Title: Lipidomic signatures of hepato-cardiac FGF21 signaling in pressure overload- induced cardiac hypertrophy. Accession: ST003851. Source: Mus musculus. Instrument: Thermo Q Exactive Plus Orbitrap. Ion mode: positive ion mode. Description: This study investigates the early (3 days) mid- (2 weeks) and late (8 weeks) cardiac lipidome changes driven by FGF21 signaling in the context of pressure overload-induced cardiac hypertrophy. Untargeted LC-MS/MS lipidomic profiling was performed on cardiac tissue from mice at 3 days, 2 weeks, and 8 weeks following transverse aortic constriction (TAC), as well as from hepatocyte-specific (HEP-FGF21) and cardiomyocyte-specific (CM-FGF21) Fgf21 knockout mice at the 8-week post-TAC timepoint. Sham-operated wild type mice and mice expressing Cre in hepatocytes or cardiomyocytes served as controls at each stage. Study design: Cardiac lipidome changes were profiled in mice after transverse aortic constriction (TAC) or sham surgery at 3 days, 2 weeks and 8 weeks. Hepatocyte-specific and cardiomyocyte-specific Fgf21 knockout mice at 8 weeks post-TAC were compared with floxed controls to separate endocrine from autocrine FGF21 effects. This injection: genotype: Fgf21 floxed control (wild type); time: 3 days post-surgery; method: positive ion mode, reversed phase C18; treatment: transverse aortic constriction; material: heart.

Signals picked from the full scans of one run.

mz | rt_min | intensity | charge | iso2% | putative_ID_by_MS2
854.700 | 14.81 | 3.5e7 | 1 | 18 |
840.684 | 14.81 | 2.9e7 | 1 | 16 |
855.685 | 14.81 | 1.1e7 | 1 | - |
854.683 | 14.81 | 9.7e6 | - | - |
645.488 | 14.81 | 8.7e6 | 1 | - |
399.252 | 14.81 | 8.3e6 | - | - |
896.748 | 14.81 | 6.8e6 | 1 | 25 |
839.665 | 14.81 | 6.7e6 | - | - |
840.668 | 14.81 | 6.7e6 | 1 | - |
577.424 | 14.81 | 6.3e6 | - | - |
882.732 | 14.81 | 6.2e6 | 1 | 19 |
853.681 | 14.81 | 5.7e6 | - | - |
671.503 | 14.81 | 4.4e6 | 1 | - |
868.717 | 14.81 | 4.4e6 | 1 | 21 |
1464.987 | 14.81 | 2.3e6 | 1 | - |
647.503 | 14.85 | 7.8e7 | 1 | 13 |
1497.977 | 14.85 | 1.2e7 | 1 | 18 |
673.518 | 14.88 | 2.0e6 | 1 | - |
695.503 | 14.88 | 1.9e6 | - | - |
623.503 | 14.95 | 6.0e6 | 1 | - |
1491.003 | 14.95 | 5.3e6 | 1 | - |
573.487 | 14.95 | 5.0e6 | 1 | - |
1440.989 | 14.95 | 4.7e6 | 1 | 38 |
1473.975 | 14.95 | 3.1e6 | 1 | - |
1423.962 | 14.95 | 2.7e6 | 1 | 39 |
966.753 | 14.98 | 5.2e6 | 1 | - | TG 60:13, C63H96O6 [M+NH4]+
602.511 | 14.98 | 2.0e6 | - | - |
599.503 | 15.02 | 1.6e8 | 1 | - |
1467.004 | 15.02 | 7.3e7 | 1 | 43 |
1449.977 | 15.02 | 4.7e7 | 1 | 42 |
1471.957 | 15.02 | 2.1e6 | 1 | - |
940.737 | 15.02 | 2.0e6 | - | - |
916.737 | 15.05 | 2.6e6 | 1 | - |
647.503 | 15.08 | 4.2e7 | 1 | - | C41H68NaO4+
882.732 | 15.08 | 2.3e7 | 1 | - |
625.519 | 15.08 | 1.5e7 | 1 | - |
942.753 | 15.08 | 1.4e7 | 1 | - | TG 58:11, C61H96O6 [M+NH4]+
1493.018 | 15.08 | 1.1e7 | 1 | - |
1475.991 | 15.08 | 8.3e6 | 1 | - |
1012.831 | 15.08 | 2.3e6 | 1 | - |
984.801 | 15.08 | 2.2e6 | 1 | - |
992.769 | 15.10 | 2.1e7 | 1 | 26 | TG 62:14, C65H98O6 [M+NH4]+
1034.817 | 15.10 | 3.5e6 | 1 | 29 |
1062.847 | 15.10 | 2.9e6 | - | - |
1020.800 | 15.10 | 2.0e6 | - | - |
1018.785 | 15.13 | 1.8e6 | 1 | - |
816.707 | 15.17 | 4.1e6 | 1 | 12 |
623.503 | 15.17 | 3.8e6 | 1 | - |
916.738 | 15.17 | 2.9e6 | 1 | - |
1443.005 | 15.20 | 5.1e6 | 1 | 40 |
1425.978 | 15.20 | 2.8e6 | 1 | 42 |
573.488 | 15.20 | 2.3e6 | 1 | - |
601.517 | 15.24 | 8.0e7 | 1 | 8 |
1469.020 | 15.24 | 6.6e7 | 1 | 41 |
1451.993 | 15.24 | 4.2e7 | 1 | 42 |
968.768 | 15.24 | 2.5e7 | 1 | - | TG 60:12, C63H98O6 [M+NH4]+
994.784 | 15.24 | 1.3e7 | 1 | - |
968.745 | 15.24 | 3.9e6 | 1 | - |
1010.817 | 15.24 | 3.9e6 | 1 | - |
1038.847 | 15.24 | 2.7e6 | 1 | - |
960.801 | 15.24 | 2.5e6 | 1 | - |
1036.832 | 15.24 | 1.9e6 | 1 | - |
1474.975 | 15.24 | 1.8e6 | - | - |
892.738 | 15.27 | 1.7e7 | 1 | - | C57H98NO6+
868.739 | 15.27 | 1.4e7 | 1 | 17 |
627.534 | 15.27 | 1.1e7 | 1 | 10 |
1495.033 | 15.27 | 1.0e7 | 1 | 31 |
1478.007 | 15.27 | 9.5e6 | 1 | 43 |
649.519 | 15.27 | 5.8e6 | - | - |
842.723 | 15.27 | 4.0e6 | 1 | 17 | TG 50:5, C53H92O6 [M+NH4]+
934.786 | 15.27 | 2.9e6 | 1 | - |
910.785 | 15.27 | 2.8e6 | 1 | 20 |
894.753 | 15.31 | 4.6e7 | 1 | 20 |
936.801 | 15.31 | 9.1e6 | 1 | 23 | C60H106NO6+
964.831 | 15.31 | 6.0e6 | 1 | - |
895.738 | 15.31 | 4.0e6 | - | - |
978.847 | 15.31 | 3.9e6 | - | - |
944.766 | 15.34 | 1.1e8 | 1 | - | TG 58:10, C61H98O6 [M+NH4]+
918.754 | 15.34 | 1.5e7 | 1 | - |
986.816 | 15.34 | 1.4e7 | 1 | - |
1014.847 | 15.34 | 8.8e6 | 1 | - |
1028.863 | 15.34 | 6.8e6 | 1 | - |
973.803 | 15.34 | 5.6e6 | - | - |
986.792 | 15.34 | 2.3e6 | - | - |
1000.831 | 15.34 | 2.2e6 | - | - |
968.768 | 15.38 | 3.6e7 | 1 | - |
994.784 | 15.38 | 1.2e7 | 1 | - | TG 62:13, C65H100O6 [M+NH4]+
881.702 | 15.38 | 7.7e6 | - | - |
944.747 | 15.38 | 4.9e6 | 1 | - |
1010.816 | 15.38 | 4.5e6 | 1 | - |
1038.847 | 15.38 | 2.1e6 | 1 | - |
1052.863 | 15.38 | 1.9e6 | 1 | - |
880.716 | 15.41 | 6.0e7 | 1 | 20 |
863.691 | 15.41 | 3.0e7 | 1 | - |
601.519 | 15.45 | 8.5e7 | 1 | 7 | C39H70O5 [M+H-H2O]+
1471.035 | 15.45 | 3.8e7 | 1 | 42 |
1454.008 | 15.45 | 2.3e7 | 1 | 42 |
1445.020 | 15.45 | 5.7e6 | 1 | 37 |
575.503 | 15.45 | 5.2e6 | 1 | - |
906.754 | 15.45 | 4.1e6 | 1 | - | TG 55:8, C58H96O6 [M+NH4]+
792.707 | 15.45 | 4.0e6 | 1 | - |
1427.993 | 15.45 | 3.5e6 | 1 | - |
920.769 | 15.48 | 8.3e7 | 1 | 20 | TG 56:8, C59H98O6 [M+NH4]+
948.794 | 15.48 | 1.0e7 | 1 | 29 |
962.816 | 15.48 | 1.0e7 | 1 | 23 |
818.723 | 15.48 | 8.6e6 | 1 | - |
627.534 | 15.48 | 8.5e6 | 1 | - |
990.846 | 15.48 | 6.9e6 | 1 | 23 |
1480.022 | 15.48 | 5.5e6 | 1 | 42 |
988.831 | 15.48 | 5.0e6 | 1 | - |
1004.862 | 15.48 | 4.6e6 | 1 | - |
1016.860 | 15.48 | 3.9e6 | 1 | 26 |
1497.049 | 15.48 | 3.3e6 | 1 | 24 |
778.606 | 15.48 | 2.5e6 | 2 | - |
1030.877 | 15.48 | 2.4e6 | 1 | - |
932.769 | 15.48 | 2.2e6 | 1 | - |
975.819 | 15.48 | 2.1e6 | 1 | - |
962.793 | 15.48 | 1.8e6 | 1 | - |
844.738 | 15.52 | 4.3e7 | 1 | 15 | TG 50:4, C53H94O6 [M+NH4]+
944.768 | 15.52 | 3.4e7 | 1 | 21 | TG 58:10, C61H98O6 [M+NH4]+
970.784 | 15.52 | 3.4e7 | 1 | - | TG 60:11, C63H100O6 [M+NH4]+
996.799 | 15.52 | 1.1e7 | 1 | - |
970.761 | 15.52 | 6.3e6 | 1 | - |
886.785 | 15.52 | 6.2e6 | 1 | 21 |
914.815 | 15.52 | 5.1e6 | 1 | - |
920.747 | 15.52 | 4.0e6 | 1 | - |
986.816 | 15.52 | 3.9e6 | - | - |
1012.831 | 15.52 | 3.5e6 | 1 | - |
928.832 | 15.52 | 3.2e6 | 1 | - |
1014.846 | 15.52 | 3.0e6 | 1 | - |
1040.863 | 15.52 | 2.3e6 | 1 | - |
629.550 | 15.52 | 2.1e6 | 1 | - |
1028.862 | 15.52 | 1.9e6 | 1 | - |
868.739 | 15.55 | 8.1e6 | - | - |
912.800 | 15.55 | 6.6e6 | 1 | - |
954.846 | 15.55 | 3.2e6 | 1 | - |
896.764 | 15.58 | 4.2e8 | 1 | 11 |
870.754 | 15.58 | 5.5e7 | 1 | 18 |
938.816 | 15.58 | 2.5e7 | 1 | 24 |
966.846 | 15.58 | 2.5e7 | - | - |
980.862 | 15.58 | 1.4e7 | - | - |
925.803 | 15.58 | 9.3e6 | - | - |
968.854 | 15.58 | 5.5e6 | 1 | - |
938.793 | 15.58 | 5.3e6 | 1 | 22 |
952.831 | 15.58 | 4.8e6 | 1 | - |
937.798 | 15.58 | 3.0e6 | - | - |
871.740 | 15.58 | 2.7e6 | - | - |
980.836 | 15.58 | 2.5e6 | 1 | - |
920.766 | 15.62 | 2.3e8 | 1 | - |
946.784 | 15.62 | 1.1e8 | 1 | - |
947.766 | 15.62 | 2.5e7 | - | - |
962.816 | 15.62 | 1.5e7 | 1 | - |
990.847 | 15.62 | 1.4e7 | 1 | - |
1016.862 | 15.62 | 8.5e6 | 1 | - |
1004.863 | 15.62 | 8.0e6 | 1 | - |
961.796 | 15.62 | 1.9e6 | 1 | 62 |
925.725 | 15.62 | 1.8e6 | 1 | - |
972.800 | 15.65 | 1.5e7 | 1 | - |
988.832 | 15.65 | 8.8e6 | 1 | 27 |
577.519 | 15.65 | 6.6e6 | 1 | 7 | C37H69O4+
1030.878 | 15.65 | 5.0e6 | 1 | - |
1447.035 | 15.65 | 4.5e6 | 1 | 41 |
1430.008 | 15.65 | 3.4e6 | 1 | 36 |
972.775 | 15.65 | 2.2e6 | 1 | - |
858.755 | 15.69 | 9.5e6 | 1 | 18 |
603.535 | 15.69 | 5.0e6 | 1 | 9 |
1474.054 | 15.69 | 3.9e6 | 1 | 18 |
1457.027 | 15.69 | 2.6e6 | 1 | 17 |
1014.848 | 15.69 | 2.2e6 | 1 | 58 |
629.550 | 15.69 | 2.2e6 | 1 | - |
949.802 | 15.72 | 3.5e7 | 1 | 12 |
949.781 | 15.72 | 7.2e6 | 1 | - |
884.770 | 15.72 | 6.9e6 | 1 | - |
1018.878 | 15.72 | 4.7e6 | 1 | 26 |
908.770 | 15.72 | 4.4e6 | 1 | - | TG 55:7, C58H98O6 [M+NH4]+
1032.893 | 15.72 | 3.4e6 | 1 | - |
882.757 | 15.72 | 2.6e6 | 1 | - |
977.835 | 15.72 | 2.4e6 | 1 | - |
922.782 | 15.76 | 1.4e8 | 1 | 16 |
964.831 | 15.76 | 1.2e7 | 1 | - |
992.861 | 15.76 | 8.8e6 | 1 | 25 |
998.815 | 15.76 | 6.8e6 | 1 | - |
1006.878 | 15.76 | 6.6e6 | 1 | - |
794.723 | 15.76 | 4.9e6 | - | - |
934.785 | 15.76 | 3.6e6 | - | - |
897.754 | 15.76 | 3.0e6 | - | - |
964.808 | 15.76 | 2.2e6 | 1 | - |
846.753 | 15.80 | 8.4e7 | 1 | 16 | TG 50:3, C53H96O6 [M+NH4]+
820.739 | 15.80 | 3.9e7 | 1 | - | TG 48:2, C51H94O6 [M+NH4]+
888.801 | 15.80 | 1.1e7 | - | - |
930.847 | 15.80 | 5.9e6 | - | - |
890.816 | 15.80 | 3.5e6 | - | - |
899.769 | 15.83 | 4.9e7 | 1 | - |
942.845 | 15.83 | 2.1e7 | 1 | 22 |
914.815 | 15.83 | 2.1e7 | 1 | - |
956.862 | 15.83 | 1.0e7 | 1 | 24 |
877.725 | 15.83 | 2.8e6 | 1 | - |
898.776 | 15.86 | 8.1e8 | 1 | 5 |
872.768 | 15.86 | 4.0e8 | 1 | 17 |
968.862 | 15.86 | 4.5e7 | 1 | 22 |
940.831 | 15.86 | 2.9e7 | 1 | 13 |
901.795 | 15.86 | 1.9e7 | 1 | - |
982.878 | 15.86 | 1.7e7 | 1 | 27 |
927.817 | 15.86 | 9.0e6 | 1 | 25 |
968.836 | 15.86 | 8.8e6 | - | - |
940.808 | 15.86 | 6.8e6 | 1 | - |
954.847 | 15.86 | 5.8e6 | 1 | 29 |
939.814 | 15.86 | 5.7e6 | - | - |
903.739 | 15.86 | 4.6e6 | 1 | - |
913.794 | 15.86 | 3.5e6 | 1 | - |
970.842 | 15.86 | 3.1e6 | 1 | - |
982.851 | 15.86 | 3.0e6 | 1 | 30 |
923.766 | 15.86 | 2.9e6 | - | - |
896.750 | 15.86 | 2.8e6 | - | - |
996.857 | 15.86 | 1.9e6 | - | - |
922.779 | 15.89 | 2.4e8 | 1 | - |
896.770 | 15.89 | 9.7e7 | 1 | - | TG 54:6, C57H98O6 [M+NH4]+
948.799 | 15.89 | 7.6e7 | 1 | - |
948.777 | 15.89 | 1.5e7 | 1 | - |
992.862 | 15.89 | 1.3e7 | 1 | - |
964.831 | 15.89 | 1.2e7 | 1 | - |
925.781 | 15.89 | 9.9e6 | - | - |
1006.878 | 15.89 | 8.0e6 | 1 | - |
577.518 | 15.89 | 6.3e6 | 1 | - | C37H69O4+
938.816 | 15.89 | 5.5e6 | - | - |
981.866 | 15.89 | 2.4e6 | - | - |
927.740 | 15.89 | 2.0e6 | 1 | - |
974.815 | 15.93 | 2.1e7 | 1 | - |
990.847 | 15.93 | 7.2e6 | 1 | 32 |
1018.879 | 15.93 | 4.8e6 | 1 | - |
1032.894 | 15.93 | 4.1e6 | 1 | 6 |
974.791 | 15.93 | 3.6e6 | 1 | - |
860.770 | 15.97 | 1.9e7 | 1 | 17 | TG 51:3, C54H98O6 [M+NH4]+
834.755 | 15.97 | 6.1e6 | 1 | 16 | TG 49:2, C52H96O6 [M+NH4]+
1000.831 | 15.97 | 2.6e6 | 1 | - | TG 62:10, C65H106O6 [M+NH4]+
924.797 | 16.00 | 1.3e8 | 1 | - | C59H106NO6+
950.813 | 16.00 | 4.5e7 | 1 | 28 |
886.786 | 16.00 | 2.4e7 | 1 | 19 |
966.847 | 16.00 | 1.1e7 | 1 | - |
912.802 | 16.00 | 1.1e7 | 1 | - | TG 55:5, C58H102O6 [M+NH4]+
994.877 | 16.00 | 9.1e6 | 1 | - |
950.792 | 16.00 | 8.2e6 | 1 | 21 |
1008.894 | 16.00 | 6.5e6 | 1 | - | C65H118NO6+
929.756 | 16.00 | 1.9e6 | 1 | - |
966.823 | 16.00 | 1.8e6 | 1 | - |
936.801 | 16.03 | 5.6e6 | 1 | - |
910.786 | 16.03 | 4.2e6 | 1 | 21 | TG 55:6, C58H100O6 [M+NH4]+
906.791 | 16.03 | 3.3e6 | - | - |
932.806 | 16.03 | 2.1e6 | 1 | - |
822.755 | 16.07 | 4.1e7 | 1 | 15 | TG 48:1, C51H96O6 [M+NH4]+
796.740 | 16.07 | 8.5e6 | 1 | - | TG 46:0, C49H94O6 [M+NH4]+
874.783 | 16.10 | 7.2e8 | 1 | 17 |
848.770 | 16.10 | 1.8e8 | 1 | 17 | TG 50:2, C53H98O6 [M+NH4]+
901.784 | 16.10 | 6.7e7 | - | - |
944.862 | 16.10 | 3.4e7 | 1 | 20 |
916.831 | 16.10 | 2.8e7 | 1 | - |
958.879 | 16.10 | 1.3e7 | 1 | 22 |
601.519 | 16.10 | 8.0e6 | 1 | - | C39H70O5 [M+H-H2O]+
890.817 | 16.10 | 7.5e6 | 1 | - |
915.812 | 16.10 | 5.3e6 | - | - |
575.503 | 16.10 | 4.9e6 | - | - | C37H67O4+
932.863 | 16.10 | 3.6e6 | 1 | - |
879.741 | 16.10 | 3.4e6 | - | - |
900.791 | 16.13 | 5.5e8 | 1 | 14 |
926.814 | 16.13 | 1.1e8 | 1 | 23 |
970.878 | 16.13 | 3.0e7 | 1 | 24 |
926.794 | 16.13 | 2.3e7 | 1 | 15 |
942.848 | 16.13 | 2.2e7 | 1 | 30 |
984.894 | 16.13 | 1.5e7 | 1 | 21 |
942.825 | 16.13 | 4.4e6 | 1 | - |
956.863 | 16.13 | 4.2e6 | 1 | 56 |
905.756 | 16.13 | 3.9e6 | 1 | 22 |
903.791 | 16.13 | 2.7e6 | - | - |
984.868 | 16.13 | 2.0e6 | 1 | - |
950.816 | 16.17 | 4.4e7 | 1 | 11 |
976.831 | 16.17 | 1.8e7 | 1 | - |
950.794 | 16.17 | 8.3e6 | 1 | - |
996.894 | 16.17 | 6.7e6 | 1 | - |
968.863 | 16.17 | 5.5e6 | 1 | 104 |
1010.910 | 16.17 | 3.4e6 | 1 | - |
976.806 | 16.17 | 2.8e6 | 1 | - |
994.879 | 16.20 | 5.2e6 | 1 | 25 |
1002.847 | 16.20 | 4.8e6 | 1 | - | C65H108O6 [M+NH4]+
1020.894 | 16.20 | 3.9e6 | 1 | - |
966.847 | 16.20 | 3.7e6 | - | - |
993.866 | 16.20 | 3.4e6 | - | - |
1009.897 | 16.20 | 1.8e6 | - | - |
888.801 | 16.24 | 3.1e7 | 1 | - | TG 53:3, C56H102O6 [M+NH4]+
862.786 | 16.24 | 1.6e7 | 1 | 18 | TG 51:2, C54H100O6 [M+NH4]+
914.817 | 16.24 | 1.6e7 | 1 | - | TG 55:4, C58H104O6 [M+NH4]+
836.771 | 16.24 | 5.2e6 | 1 | 16 | TG 49:1, C52H98O6 [M+NH4]+
1022.909 | 16.24 | 2.8e6 | 1 | - |
1036.925 | 16.24 | 2.0e6 | 1 | - |
940.833 | 16.28 | 3.7e6 | 1 | - |
908.807 | 16.31 | 9.4e6 | 1 | - |
882.791 | 16.31 | 4.0e6 | - | - |
934.822 | 16.31 | 2.6e6 | 1 | - |
964.832 | 16.31 | 2.1e6 | - | - | TG 59:7, C62H106O6 [M+NH4]+
892.833 | 16.35 | 7.6e6 | 1 | 19 |
577.519 | 16.35 | 6.9e6 | 1 | - | C37H69O4+
934.879 | 16.35 | 4.7e6 | 1 | 19 |
947.856 | 16.35 | 2.3e6 | - | - |
902.810 | 16.38 | 3.7e8 | 1 | 14 | TG 54:3, C57H104O6 [M+NH4]+
876.799 | 16.38 | 3.2e8 | 1 | 18 |
850.786 | 16.38 | 1.3e8 | 1 | 16 |
928.830 | 16.38 | 1.2e8 | 1 | 23 |
928.811 | 16.38 | 3.6e7 | 1 | 22 |
946.878 | 16.38 | 2.1e7 | 1 | 22 |
972.894 | 16.38 | 2.1e7 | 1 | 26 |
824.771 | 16.38 | 1.9e7 | 1 | - |
918.848 | 16.38 | 1.6e7 | 1 | - |
944.863 | 16.38 | 1.6e7 | 1 | - |
986.910 | 16.38 | 1.0e7 | 1 | 23 |
998.910 | 16.38 | 9.6e6 | 1 | - |
960.895 | 16.38 | 9.6e6 | 1 | 23 |
603.535 | 16.38 | 5.7e6 | 1 | - |
918.826 | 16.38 | 2.8e6 | - | - |
907.772 | 16.38 | 2.6e6 | 1 | - |
551.503 | 16.38 | 2.3e6 | - | - |
881.757 | 16.38 | 2.3e6 | 1 | - |
945.843 | 16.38 | 1.9e6 | - | - |
954.847 | 16.41 | 2.5e7 | 1 | 24 |
970.879 | 16.41 | 6.3e6 | 1 | 56 |
1012.925 | 16.41 | 4.6e6 | 1 | 20 |
954.824 | 16.41 | 4.4e6 | 1 | - |
910.819 | 16.41 | 2.1e6 | 1 | - | C59H108NO5+
933.787 | 16.41 | 1.8e6 | 1 | 25 |
1004.863 | 16.45 | 4.5e6 | 1 | - | C65H114NO6+
1024.925 | 16.45 | 1.8e6 | 1 | - |
890.817 | 16.48 | 1.2e7 | 1 | - | TG 53:2, C56H104O6 [M+NH4]+
980.862 | 16.48 | 8.4e6 | 1 | - |
864.802 | 16.48 | 5.2e6 | 1 | - | TG 51:1, C54H102O6 [M+NH4]+
1022.910 | 16.48 | 2.4e6 | 1 | - |
916.833 | 16.52 | 1.1e7 | 1 | - | TG 55:3, C58H106O6 [M+NH4]+
942.848 | 16.52 | 6.4e6 | 1 | - |
860.807 | 16.52 | 4.4e6 | - | - | C55H102O5 [M+NH4]+
968.863 | 16.55 | 1.8e6 | - | - | TG 59:5, C62H110O6 [M+NH4]+
886.823 | 16.55 | 1.8e6 | 1 | - |
936.838 | 16.59 | 3.9e6 | 1 | 27 |
904.828 | 16.62 | 1.4e8 | 1 | 15 |
878.817 | 16.62 | 6.9e7 | 1 | 17 | TG 52:1, C55H104O6 [M+NH4]+
930.846 | 16.62 | 6.1e7 | 1 | 26 |
956.863 | 16.62 | 3.3e7 | 1 | 23 |
852.802 | 16.62 | 1.1e7 | 1 | - |
946.879 | 16.62 | 1.0e7 | 1 | - |
974.909 | 16.62 | 8.5e6 | 1 | 22 |
956.840 | 16.62 | 6.6e6 | - | - |
972.895 | 16.62 | 6.5e6 | 1 | 14 |
920.864 | 16.62 | 5.9e6 | 1 | 23 |
988.926 | 16.62 | 5.7e6 | 1 | 25 | C63H122NO6+
1000.926 | 16.62 | 5.1e6 | 1 | - |
1014.941 | 16.62 | 3.9e6 | 1 | 25 |
962.910 | 16.62 | 3.4e6 | 1 | 24 |
982.878 | 16.66 | 8.9e6 | 1 | - | TG 60:5, C63H112O6 [M+NH4]+
998.911 | 16.66 | 2.8e6 | 1 | 20 |
1026.941 | 16.66 | 2.3e6 | 1 | - |
1040.957 | 16.66 | 1.8e6 | 1 | - |
1006.879 | 16.69 | 3.8e6 | 1 | - |
944.864 | 16.76 | 4.7e6 | 1 | - | TG 57:3, C60H110O6 [M+NH4]+
918.849 | 16.76 | 4.4e6 | 1 | - | C58H112NO6+
892.833 | 16.76 | 3.2e6 | 1 | - | C56H110NO6+
970.880 | 16.76 | 3.1e6 | 1 | - | TG 59:4, C62H112O6 [M+NH4]+
964.870 | 16.83 | 2.9e6 | 1 | - |
932.864 | 16.87 | 2.3e7 | 1 | 25 | TG 56:2, C59H110O6 [M+NH4]+
906.849 | 16.87 | 1.3e7 | 1 | 22 | TG 54:1, C57H108O6 [M+NH4]+
984.895 | 16.87 | 1.2e7 | 1 | - | TG 60:4, C63H114O6 [M+NH4]+
974.911 | 16.87 | 4.5e6 | 1 | - |
1002.940 | 16.87 | 3.7e6 | 1 | 23 |
1016.957 | 16.87 | 2.8e6 | 1 | 25 |
948.896 | 16.87 | 2.4e6 | 1 | - | C60H118NO6+
1026.943 | 16.87 | 2.1e6 | 1 | - |
958.879 | 16.90 | 1.8e7 | 1 | 27 | C61H116NO6+
880.833 | 16.90 | 4.4e6 | 1 | - | TG 52:0, C55H106O6 [M+NH4]+
1000.927 | 16.90 | 3.8e6 | 1 | - |
1028.957 | 16.90 | 3.1e6 | 1 | - |
1042.973 | 16.90 | 2.3e6 | 1 | 26 |
946.880 | 16.98 | 2.5e6 | 1 | - | TG 57:2, C60H112O6 [M+NH4]+
972.896 | 17.01 | 2.9e6 | 1 | - | C62H118NO6+
960.896 | 17.10 | 7.9e6 | 1 | 26 |
1002.943 | 17.10 | 2.5e6 | 1 | - |
1030.972 | 17.10 | 1.9e6 | 1 | 23 |
934.880 | 17.11 | 4.7e6 | 1 | 22 |
986.911 | 17.14 | 7.1e6 | 1 | 26 | TG 60:3, C63H116O6 [M+NH4]+
1028.959 | 17.14 | 2.3e6 | 1 | - |
988.927 | 17.33 | 3.2e6 | 1 | 25 |
962.912 | 17.33 | 2.2e6 | 1 | 22 | TG 58:1, C61H116O6 [M+NH4]+
1263.187 | 17.70 | 5.0e6 | 1 | 47 |
1331.250 | 17.90 | 1.9e6 | 1 | 56 |
332.331 | 18.98 | 6.5e7 | 1 | 3 | C23H42N+
360.362 | 18.98 | 3.2e7 | 1 | 3 | C25H46N+
304.300 | 18.98 | 4.1e6 | 1 | - |
388.393 | 18.98 | 3.3e6 | 1 | 3 | C27H50N+
203.223 | 19.01 | 1.1e7 | 1 | - | Spermine, C10H26N4 [M+H]+
184.181 | 19.01 | 2.6e6 | - | - | C10H22N3+
226.951 | 19.05 | 1.9e6 | 1 | - |
